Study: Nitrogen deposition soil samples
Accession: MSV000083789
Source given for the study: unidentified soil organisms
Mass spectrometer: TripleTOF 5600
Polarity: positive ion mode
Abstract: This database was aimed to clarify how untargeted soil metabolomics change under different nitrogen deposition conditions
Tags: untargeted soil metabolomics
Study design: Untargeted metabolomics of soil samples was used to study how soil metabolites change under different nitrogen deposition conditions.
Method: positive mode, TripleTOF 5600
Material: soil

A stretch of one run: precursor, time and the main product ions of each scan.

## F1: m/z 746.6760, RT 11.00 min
strong (>30%): 384.3296 549.4903 665.5989 701.6219
medium (5-30%): 285.2430 339.2909 401.3558 683.6078 723.5964 746.6709
weak (<5%): 355.3040 367.3018 567.4999 666.6024 669.6107 693.6315 702.6116

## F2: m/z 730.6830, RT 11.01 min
strong (>30%): 384.3225 386.3416 401.3544 667.6116 685.6140 695.6387
medium (5-30%): 105.0730 355.3015 367.3094 403.3699 414.3719 431.4021 665.6121 694.6324 713.6547
weak (<5%): 187.1481 665.5887 685.6589 694.5973 695.7105 712.5832 713.6864

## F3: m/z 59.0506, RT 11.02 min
strong (>30%): 43.0206
medium (5-30%): 41.0415 42.0120
weak (<5%): 44.0300 53.0004

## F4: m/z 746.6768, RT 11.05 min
strong (>30%): 384.3253 401.3504 665.5975 701.6196
medium (5-30%): 285.2418 339.2896 355.3033 549.4883 683.6044 746.6776
weak (<5%): 666.6108 687.6519

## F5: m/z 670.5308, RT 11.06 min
strong (>30%): 388.3574 591.4868
medium (5-30%): 80.0504 227.1259 304.2628 346.3020 346.3274 409.3741 634.5768 652.5615 652.6088
weak (<5%): 105.0741 314.2733 339.2414 341.3049 381.2859 386.3427 387.3312 635.5776 652.6421

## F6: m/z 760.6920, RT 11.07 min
strong (>30%): 384.3282 401.3506 665.5971 683.6018 701.6168
medium (5-30%): 760.6990
weak (<5%): 184.0727 311.2542 666.5889

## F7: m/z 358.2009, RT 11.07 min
strong (>30%): 46.0671 80.0506
medium (5-30%): 191.0970
weak (<5%): 106.0624

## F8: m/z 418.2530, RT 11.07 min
strong (>30%): 46.0687 111.0435 129.0546 183.1020 201.1118 401.2169
medium (5-30%): 55.0565 81.0724 83.0506 101.0587 209.1227 255.1643 311.1587 329.1612
weak (<5%): 101.0648 219.1222

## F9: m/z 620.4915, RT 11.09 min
strong (>30%): 334.2405 352.2486
medium (5-30%): 124.0073 584.4642 602.4692 602.4889
weak (<5%): 95.0880 97.1067 107.0846 123.1161 137.1341 602.5115

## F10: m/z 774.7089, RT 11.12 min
strong (>30%): 384.3272 665.5925 685.6259 756.6249 774.7050
medium (5-30%): 74.0970 382.3980 401.3341 401.3580 403.3649 477.3564 665.6203 665.6525 667.6254 683.5952 693.6038 693.6317 701.5856 701.6118 701.6368 711.6610 740.6066

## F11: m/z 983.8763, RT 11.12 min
strong (>30%): 665.5958 983.8715
medium (5-30%): 384.3237 401.3528 683.6057 947.8426 965.8562

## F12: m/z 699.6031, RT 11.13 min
strong (>30%): 384.3247 663.5696 663.6300 665.6114 681.5529 681.6167 699.6020
medium (5-30%): 80.0487 95.0894 382.3113 399.3368 401.3558 401.3702 417.3869 663.6018 664.6037
weak (<5%): 81.0692 400.3437

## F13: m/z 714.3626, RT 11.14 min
strong (>30%): 163.0753 264.2675 414.3720 696.5821 696.6415 714.3630
medium (5-30%): 105.0728 121.0643 269.1150 278.2823 307.1380 384.3281 385.3267 386.3464 415.3759 432.4106 516.5101 534.5231 669.6136 678.6339 679.5504 696.6723

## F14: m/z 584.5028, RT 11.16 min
strong (>30%): 549.4946 566.5521
medium (5-30%): 81.0730 83.0871 97.1032 137.1307 195.0357 343.1556 409.3753 566.5236 567.4535
weak (<5%): 71.0841 181.0948

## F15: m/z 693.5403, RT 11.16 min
strong (>30%): 675.6555 675.6838
medium (5-30%): 100.1109 147.0698 152.0526 278.1909 364.3585 381.3827 381.4010 411.4393 423.3651 675.5998 675.7073
weak (<5%): 277.1835 608.5243

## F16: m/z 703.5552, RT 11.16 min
strong (>30%): 385.3293 667.6033 668.6178
medium (5-30%): 384.3243 386.3362 387.3445 401.3539 402.3535 403.3615 404.3712 685.6170 686.6263
weak (<5%): 105.0701 355.3025 356.3009 357.3051 640.5817 665.6098

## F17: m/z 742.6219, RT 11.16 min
strong (>30%): 384.3280 385.3293 703.6049 703.6385
medium (5-30%): 80.0505 386.3264 386.3438 387.3409 395.3690 403.3647 403.3826 404.3710 551.3354 647.6267 663.4641 665.5923 665.6501 668.6349 683.6455 703.5701 703.6701 725.6006

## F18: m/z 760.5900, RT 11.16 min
strong (>30%): 384.3246 401.3524 665.5966 701.6169
medium (5-30%): 563.5047 683.6069 760.5887
weak (<5%): 184.0722 299.2508 355.3017 367.3056 581.5278

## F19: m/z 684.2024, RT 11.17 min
strong (>30%): 341.0197 355.0720 429.0893 684.2010
medium (5-30%): 73.0481 147.0665 207.0327 221.0867 266.9999 281.0529 324.9905 400.9829
weak (<5%): 223.0620 295.1044 385.3325 401.3490 402.3644 415.0429 648.6345 666.6002 666.6528 667.6017

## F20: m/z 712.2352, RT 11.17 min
strong (>30%): 46.0681 147.0640 207.0334 221.0815 266.9960 341.0137 681.6395 694.6705
medium (5-30%): 80.0494 81.0718 105.0716 253.2164 281.0523 367.3640 384.3860 400.9690 523.4604 635.5346 694.5924 694.6240
weak (<5%): 73.0457 122.0933

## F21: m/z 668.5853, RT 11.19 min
strong (>30%): 650.5699 668.5812
medium (5-30%): 276.2332 386.3463 614.5122 615.6016 632.5581 650.6326 650.6626
weak (<5%): 81.0696 105.0799 216.1829 277.2134 294.2381 384.3220 387.3327 387.3429 510.4589

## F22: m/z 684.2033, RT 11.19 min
strong (>30%): 341.0195 355.0700 429.0899 684.2006
medium (5-30%): 73.0483 147.0655 207.0328 221.0840 267.0003 281.0520 400.9865
weak (<5%): 223.0618 295.1016 324.9888 384.3273 385.3325 475.0050 489.0540 666.6036

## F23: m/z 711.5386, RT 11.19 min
strong (>30%): 648.6512 711.5308
medium (5-30%): 147.0651 207.0326 221.0797 267.0062 281.0524 324.9779 324.9955 341.0173 355.0789 383.4007 648.6155 666.6533 666.6814 693.6010 693.6489
weak (<5%): 221.0932 400.9913 410.3873 648.6818 666.6693

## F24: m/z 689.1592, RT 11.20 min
strong (>30%): 223.0855 344.0137 345.0162 358.0672 431.0907 432.0879
medium (5-30%): 208.0257 209.0306 221.0850 225.0695 267.9935 283.0452 285.0396 343.0165 346.0113 357.0686 357.0807 359.0732 430.0883 433.0989 434.0930 509.5008

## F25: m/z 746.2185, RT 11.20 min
strong (>30%): 384.3257 401.3537 665.5963 701.6178
medium (5-30%): 683.6091
weak (<5%): 355.2997 669.6166

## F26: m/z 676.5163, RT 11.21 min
strong (>30%): 676.5148
medium (5-30%): 136.0619 641.5724 641.5955
weak (<5%): 125.0938 205.1879 339.2764 358.3188 359.3195 360.3234 376.3492 386.3296 403.3582 435.3284 435.3420 617.5784 641.4300 658.4896 659.4595 659.5792 659.6390 674.4420

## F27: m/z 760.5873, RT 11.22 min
strong (>30%): 384.3294 401.3553 665.5994 701.6210
medium (5-30%): 184.0737 683.6195 760.5865
weak (<5%): 367.3035 563.5171 697.6367

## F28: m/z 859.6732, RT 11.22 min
strong (>30%): 647.6360 647.6630 665.6478 859.6719
medium (5-30%): 158.1529 195.0347 647.6118 665.6708 665.6912 697.6166 774.6487 774.6774
weak (<5%): 159.1556 791.5487

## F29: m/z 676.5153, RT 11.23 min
strong (>30%): 136.0621 676.5206
medium (5-30%): 641.5689 658.5331
weak (<5%): 165.1663 376.3561 402.3632 641.6042 659.4541 659.6155

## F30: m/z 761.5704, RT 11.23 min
strong (>30%): 666.5975 702.6190
medium (5-30%): 184.0730 384.3237 385.3267 401.3460 402.3552 665.5789 684.6026 701.6260 761.5692
weak (<5%): 185.0755 606.5483 665.6172 683.6016 684.6315

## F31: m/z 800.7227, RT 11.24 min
strong (>30%): 401.3521 665.5920 701.6192
medium (5-30%): 100.1140 384.3296 523.4574 523.4978 683.6190 800.7183
weak (<5%): 83.0885 157.1034 650.5616 683.5762

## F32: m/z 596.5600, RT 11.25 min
strong (>30%): 291.2902 299.2596 561.4772 561.5044 578.5353 578.5545 596.5551
medium (5-30%): 95.0846 111.1127 266.2865 284.2795 309.2507 310.3035 310.3109 311.2547 311.2680 325.2728 337.2768 339.2863 560.5280 560.5597 579.5305

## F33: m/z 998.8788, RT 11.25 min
strong (>30%): 681.6360 981.8149 981.8713
medium (5-30%): 399.3284 401.3470 401.3689 663.5809 665.5790 665.6085 681.5784 939.8513 998.8831
weak (<5%): 384.3257 411.3611 681.5420

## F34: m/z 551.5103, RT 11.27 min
strong (>30%): 133.0631 145.0642 163.0747 278.2865 517.2633 533.5097 551.5140
medium (5-30%): 105.0743 107.0443 119.0470 121.0652 147.0790 159.0792 181.0770 193.0900 269.1106 277.1249 279.1342 295.1409 297.2654 298.3477 299.3561

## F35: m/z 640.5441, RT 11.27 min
strong (>30%): 177.0954 283.2566 309.2448 384.3156 604.5573 622.5674 640.5510
medium (5-30%): 67.0594 69.0724 81.0719 105.0750 137.1383 149.1314 291.2362 306.2600 311.2909 340.3339 384.3267 385.3505 454.4222 566.5339 605.5075

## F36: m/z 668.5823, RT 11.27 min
strong (>30%): 650.5590 668.5823
medium (5-30%): 276.2247 387.3513 402.3430 498.4230 615.4777 650.6003 650.6492
weak (<5%): 155.1419 195.0339 259.1986 382.3817 386.3391 403.3593 496.4307 633.5566 640.4153 640.4315 650.6250 650.6771

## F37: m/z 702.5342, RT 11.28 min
strong (>30%): 666.5993 667.6126
medium (5-30%): 384.3272 385.3296 386.3415 401.3518 402.3570 403.3679 684.6086 685.6233
weak (<5%): 105.0701 131.0870 355.3040 356.3032 367.3033 639.5757 702.5301

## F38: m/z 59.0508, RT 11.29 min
strong (>30%): 43.0206
medium (5-30%): 41.0433 42.0124
weak (<5%): 53.0082

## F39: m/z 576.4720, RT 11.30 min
strong (>30%): 290.2915 382.3275 558.5280
medium (5-30%): 81.0714 83.0840 133.0849 205.1022 334.2485 352.2705
weak (<5%): 89.0605 177.1217 308.2818

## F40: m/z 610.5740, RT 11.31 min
strong (>30%): 266.9932 355.0737 356.0700 575.5035 592.5557
medium (5-30%): 73.0471 221.0847 222.0835 268.0059 282.0540 308.2508 310.3075 311.2627 325.2797 326.9530 339.2964 355.0908 400.9775 401.9953 575.5639 592.5834 610.5696

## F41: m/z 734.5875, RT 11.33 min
strong (>30%): 681.6012 717.6146 734.5944
medium (5-30%): 184.0703 195.0365 384.3407 399.3550 401.3448 417.3447 435.3074 572.5630 601.5322 663.5781 667.5916 699.5861 699.6294 717.3312 717.5486 717.5742 718.3339
weak (<5%): 400.3286 703.6404

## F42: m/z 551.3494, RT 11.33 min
strong (>30%): 551.3557
medium (5-30%): 107.0506
weak (<5%): 133.0654 147.0803

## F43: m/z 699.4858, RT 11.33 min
strong (>30%): 382.3145 384.3326 401.3679 452.4474 663.5614 663.5873 681.6119
medium (5-30%): 124.0033 237.2187 267.2753 386.3426 399.3599 401.3515 620.5189 641.5584 663.6472 681.6718
weak (<5%): 105.0677 365.2897 400.3498

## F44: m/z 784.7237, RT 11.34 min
strong (>30%): 403.3752 667.6102 784.7171
medium (5-30%): 100.1113 102.1306 122.0948 384.3146 384.3305 385.3299 386.3356 386.3553 401.3541 622.5930 653.5740 667.6448 685.6105 685.6381 703.6182 731.5891 731.6311 735.6723 749.6344

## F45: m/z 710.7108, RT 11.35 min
strong (>30%): 647.6478 665.6550
medium (5-30%): 150.0766 366.3659 381.3938 383.4109 410.4321 674.6768 675.5931 676.5172 693.5729
weak (<5%): 101.1170 364.3519 381.3805 521.4944

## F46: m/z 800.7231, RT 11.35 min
strong (>30%): 384.3195 665.5895 665.6135 683.6014 701.6198
medium (5-30%): 100.1110 184.0728 353.3088 355.2882 381.3867 384.3364 401.3371 401.3516 401.3678 523.4606 523.4880 603.5231 647.6180 665.6506 702.6279 710.6066 741.7028

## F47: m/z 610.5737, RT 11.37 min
strong (>30%): 355.0688 356.0678 575.4982
medium (5-30%): 247.2384 266.9967 281.0513 311.2596 320.3327 339.2789 339.2965 400.9809 592.5637 593.5807 610.5746
weak (<5%): 221.0830 222.0845 279.2348 325.2839 574.5496 575.5621 592.4449 592.5974

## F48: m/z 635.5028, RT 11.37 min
strong (>30%): 538.5199 600.4761 618.4738
medium (5-30%): 133.0935 284.2879 291.2394 314.2704 334.2362 352.2486 618.5198
weak (<5%): 80.0503 292.2393 334.2555

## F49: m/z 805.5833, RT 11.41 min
strong (>30%): 805.5797
weak (<5%): 195.0357 523.3135

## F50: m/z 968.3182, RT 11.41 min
strong (>30%): 355.0692 429.0905 665.5977 666.5939 667.6152 668.6274 891.2595 968.3084
medium (5-30%): 267.0117 356.0601 371.1027 385.3364 386.3380 401.3490 430.0916 431.0908 662.6189 666.6309 883.6729 891.2145 950.8898 951.8635

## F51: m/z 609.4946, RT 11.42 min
strong (>30%): 266.9968 343.1868 355.0684 591.5587 609.5025
medium (5-30%): 73.0516 281.0487 311.2569 313.1800 326.9687 339.2942 400.9685 589.4811 591.5209 591.5800
weak (<5%): 221.0856

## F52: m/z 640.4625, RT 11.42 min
strong (>30%): 640.4618
medium (5-30%): 374.2233 397.3832 605.5629 622.4619
weak (<5%): 95.0886 622.5975

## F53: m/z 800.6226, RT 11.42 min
strong (>30%): 339.2869 384.3259 603.5247 665.5896 701.6164
medium (5-30%): 100.1106 184.0712 353.3047 401.3488 523.4702 665.5599 683.5820 701.5673
weak (<5%): 355.2867 442.3935 523.4357 567.4301 621.5460 683.6436 701.6509 723.6722 732.6010

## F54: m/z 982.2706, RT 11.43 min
strong (>30%): 355.0677 371.1020 429.0948 665.5842 965.8595 965.9266
medium (5-30%): 221.0811 223.0938 281.0567 341.0088 341.0299 401.3433 445.1256 519.1311 592.5026
weak (<5%): 223.0643 390.2288

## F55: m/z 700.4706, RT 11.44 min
strong (>30%): 665.5986
medium (5-30%): 355.2944 384.3282 386.3421 400.3281 401.3466 615.5040 664.5733 664.6003 664.6213 682.6088 683.6140 690.5370 700.4601
weak (<5%): 150.0787 401.3660 427.3028 537.4696 641.5968 642.5095 682.5782 683.6412

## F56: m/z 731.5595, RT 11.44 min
strong (>30%): 668.6108 686.6181
medium (5-30%): 384.3220 385.3299 386.3395 387.3429 401.3618 402.3514 403.3679 404.3707 640.5847 667.6063 667.6465 686.6579 696.6480 696.6813 714.6556
weak (<5%): 195.0339 367.2991 401.3422 431.3953 695.6536

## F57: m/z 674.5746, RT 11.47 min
strong (>30%): 358.3084 639.5795
medium (5-30%): 375.3318 384.3266 401.3510 589.4872 657.5889 657.6448
weak (<5%): 105.0692 177.1115 375.2958 589.4651 616.5468 657.4788

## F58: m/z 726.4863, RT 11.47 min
strong (>30%): 645.6302 663.6402 681.6485
medium (5-30%): 364.3553 381.3832 641.5121
weak (<5%): 100.1141 358.3011 627.6039 641.4811 649.6258 667.6628 667.6831 685.4312

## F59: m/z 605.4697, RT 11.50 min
strong (>30%): 177.1275 178.1293 207.1034 208.1054 263.1665 264.1654 588.4716 605.4670
medium (5-30%): 60.0832 87.0446 122.0731 133.0637 161.0897 163.0730 334.2490 476.2261 476.2431 532.2938 570.4572 588.4202 588.5538
weak (<5%): 164.0801

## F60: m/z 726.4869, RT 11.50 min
strong (>30%): 641.5100 645.6313 681.6504
medium (5-30%): 364.3571 381.3856 663.6407 667.6586
weak (<5%): 100.1127

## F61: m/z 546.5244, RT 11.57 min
strong (>30%): 206.1887 528.5107
medium (5-30%): 234.2186 529.3648
weak (<5%): 89.0597 94.0646 108.0813 133.0853 177.1100 224.1984 247.2038 291.2302 335.2713 340.3596 403.2365

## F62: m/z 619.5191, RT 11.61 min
strong (>30%): 332.2960 374.3452 416.3864
medium (5-30%): 94.0659 334.2439 335.2455 339.2483 352.2459 381.2861 398.3657 601.4598
weak (<5%): 95.0875 178.1605 248.2060 352.2647 353.1433 398.3867 416.4124 601.4918

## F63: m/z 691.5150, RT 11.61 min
strong (>30%): 151.0616 691.5142
weak (<5%): 673.6453
